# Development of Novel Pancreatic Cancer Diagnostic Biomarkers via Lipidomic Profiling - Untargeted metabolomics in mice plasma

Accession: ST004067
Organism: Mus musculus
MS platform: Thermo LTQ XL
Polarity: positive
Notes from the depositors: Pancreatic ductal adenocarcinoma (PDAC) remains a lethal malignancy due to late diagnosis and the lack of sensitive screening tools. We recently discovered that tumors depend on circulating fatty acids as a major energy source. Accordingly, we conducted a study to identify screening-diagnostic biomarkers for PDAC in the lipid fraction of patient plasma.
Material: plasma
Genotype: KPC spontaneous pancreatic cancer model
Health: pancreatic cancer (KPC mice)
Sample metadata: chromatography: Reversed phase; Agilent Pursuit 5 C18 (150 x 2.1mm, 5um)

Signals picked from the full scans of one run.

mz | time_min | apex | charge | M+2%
522.558 | 9.20 | 6.6e5 | - | -
104.106 | 9.28 | 8.8e5 | - | -
272.293 | 9.44 | 6.2e5 | - | -
369.350 | 9.51 | 1.7e6 | - | -
536.575 | 9.51 | 7.2e5 | - | -
259.189 | 9.60 | 1.2e6 | - | -
259.281 | 9.62 | 1.1e6 | - | -
259.189 | 9.75 | 1.1e6 | - | -
259.281 | 9.82 | 1.2e6 | - | -
537.577 | 10.05 | 1.7e6 | - | -
536.574 | 10.07 | 4.3e6 | - | -
601.546 | 10.15 | 7.3e5 | - | -
482.951 | 10.27 | 8.1e5 | - | -
494.527 | 10.29 | 7.5e5 | - | -
272.293 | 10.36 | 5.7e5 | - | -
259.203 | 10.42 | 1.3e6 | - | -
259.189 | 10.46 | 1.1e6 | - | -
259.264 | 10.47 | 1.1e6 | - | -
171.098 | 10.60 | 5.3e5 | - | -
171.098 | 10.72 | 4.9e5 | - | -
383.814 | 10.78 | 9.0e5 | - | -
578.621 | 10.83 | 5.1e5 | - | -
272.293 | 10.84 | 5.1e5 | - | -
104.106 | 10.91 | 7.4e5 | - | -
272.294 | 11.18 | 5.0e5 | - | -
461.354 | 11.66 | 7.2e5 | - | -
369.350 | 11.67 | 1.4e6 | - | -
719.571 | 11.67 | 1.1e6 | 1 | -
115.014 | 11.71 | 6.1e5 | - | -
629.577 | 11.77 | 1.0e6 | - | -
461.354 | 11.97 | 5.0e5 | - | -
522.558 | 12.06 | 8.1e5 | - | -
282.174 | 12.29 | 4.1e5 | - | -
83.046 | 12.35 | 6.7e5 | - | -
365.301 | 12.48 | 1.0e6 | - | -
282.174 | 12.49 | 5.7e5 | - | -
393.296 | 12.54 | 7.0e5 | - | -
83.046 | 12.60 | 6.3e5 | - | -
171.098 | 12.93 | 6.8e5 | - | -
226.950 | 12.94 | 6.1e5 | - | -
282.174 | 12.95 | 5.8e5 | - | -
369.349 | 13.39 | 6.8e6 | 1 | -
695.570 | 13.39 | 5.4e6 | 1 | 12
533.524 | 13.47 | 1.1e7 | 1 | -
171.098 | 13.68 | 5.9e5 | - | -
143.045 | 13.78 | 1.2e6 | - | -
281.171 | 13.94 | 3.9e6 | - | -
370.353 | 14.20 | 6.1e5 | - | -
209.051 | 14.25 | 1.2e6 | - | -
83.046 | 14.25 | 7.0e5 | - | -
282.174 | 14.25 | 5.3e5 | - | -
370.352 | 14.30 | 4.8e5 | - | -
158.963 | 14.37 | 5.5e5 | - | -
115.014 | 14.50 | 7.3e5 | - | -
282.174 | 14.50 | 5.5e5 | - | -
158.963 | 14.60 | 5.1e5 | - | -
158.963 | 14.70 | 6.5e5 | - | -
83.046 | 14.70 | 5.5e5 | - | -
309.202 | 14.81 | 9.9e5 | - | -
301.140 | 14.85 | 8.1e6 | 1 | -
413.264 | 14.85 | 2.1e6 | 1 | -
393.296 | 14.85 | 7.4e5 | - | -
365.301 | 14.86 | 1.0e6 | - | -
158.963 | 15.11 | 5.9e5 | - | -
185.092 | 15.59 | 1.4e6 | - | -
369.349 | 15.61 | 5.5e6 | - | -
671.571 | 15.68 | 4.6e6 | 1 | -
370.353 | 15.68 | 1.5e6 | - | -
149.022 | 15.89 | 1.3e6 | - | -
561.555 | 16.05 | 1.5e6 | - | -
259.189 | 16.25 | 1.4e6 | - | -
171.098 | 16.26 | 7.4e5 | - | -
393.296 | 16.26 | 7.3e5 | - | -
391.282 | 16.38 | 9.8e5 | - | -
135.101 | 16.55 | 4.7e5 | - | -
282.174 | 16.56 | 4.7e5 | - | -
414.267 | 16.83 | 5.2e5 | - | -
279.158 | 16.86 | 1.6e6 | - | -
79.075 | 16.86 | 6.2e5 | - | -
135.101 | 16.86 | 5.6e5 | - | -
83.046 | 16.91 | 5.6e5 | - | -
282.174 | 16.91 | 5.2e5 | - | -
414.267 | 17.02 | 4.8e5 | - | -
135.101 | 17.12 | 4.8e5 | - | -
195.035 | 17.28 | 8.3e5 | - | -
466.532 | 17.37 | 4.9e5 | - | -
118.122 | 17.54 | 5.0e5 | - | -
226.950 | 17.54 | 3.3e6 | - | -
294.937 | 17.54 | 7.0e5 | - | -
134.117 | 17.54 | 5.2e5 | - | -
362.925 | 17.55 | 5.6e5 | - | -
90.976 | 17.57 | 1.2e6 | - | -
83.046 | 17.57 | 1.2e6 | - | -
158.963 | 17.58 | 2.3e6 | - | -
288.921 | 17.63 | 4.2e5 | - | -
220.934 | 17.67 | 5.0e5 | - | -
152.946 | 17.67 | 6.6e5 | - | -
116.985 | 17.73 | 4.2e5 | - | -
145.016 | 17.74 | 7.2e6 | - | -
205.074 | 17.74 | 6.0e6 | 1 | -
189.096 | 17.74 | 3.8e6 | 1 | -
129.039 | 17.74 | 1.0e6 | - | -
177.043 | 17.74 | 8.2e5 | - | -
191.022 | 17.74 | 8.0e5 | - | -
274.974 | 17.74 | 5.8e5 | - | -
161.065 | 17.75 | 1.1e6 | - | -
163.027 | 17.75 | 5.1e5 | - | -
121.122 | 17.81 | 1.4e7 | - | -
185.092 | 17.89 | 4.1e5 | - | -
121.122 | 18.08 | 1.5e7 | - | -
369.350 | 18.18 | 2.6e5 | - | -
195.035 | 18.27 | 3.1e5 | - | -
149.022 | 18.28 | 4.4e5 | - | -
369.349 | 18.32 | 3.0e5 | - | -
369.350 | 18.48 | 2.5e5 | - | -
149.036 | 18.52 | 4.6e5 | - | -
149.116 | 18.52 | 2.8e5 | - | -
199.168 | 18.52 | 2.6e5 | - | -
115.175 | 18.64 | 2.9e5 | - | -
121.122 | 18.65 | 1.6e7 | - | -
149.023 | 18.71 | 4.5e5 | - | -
171.098 | 18.71 | 3.1e5 | - | -
199.168 | 18.78 | 2.6e5 | - | -
115.186 | 18.98 | 2.9e5 | - | -
149.035 | 19.05 | 4.8e5 | - | -
149.022 | 19.11 | 5.2e5 | - | -
115.183 | 19.12 | 2.8e5 | - | -
149.034 | 19.22 | 5.3e5 | - | -
115.179 | 19.27 | 3.5e5 | - | -
171.098 | 19.56 | 2.4e5 | - | -
302.143 | 19.72 | 3.0e5 | - | -
171.098 | 19.72 | 2.7e5 | - | -
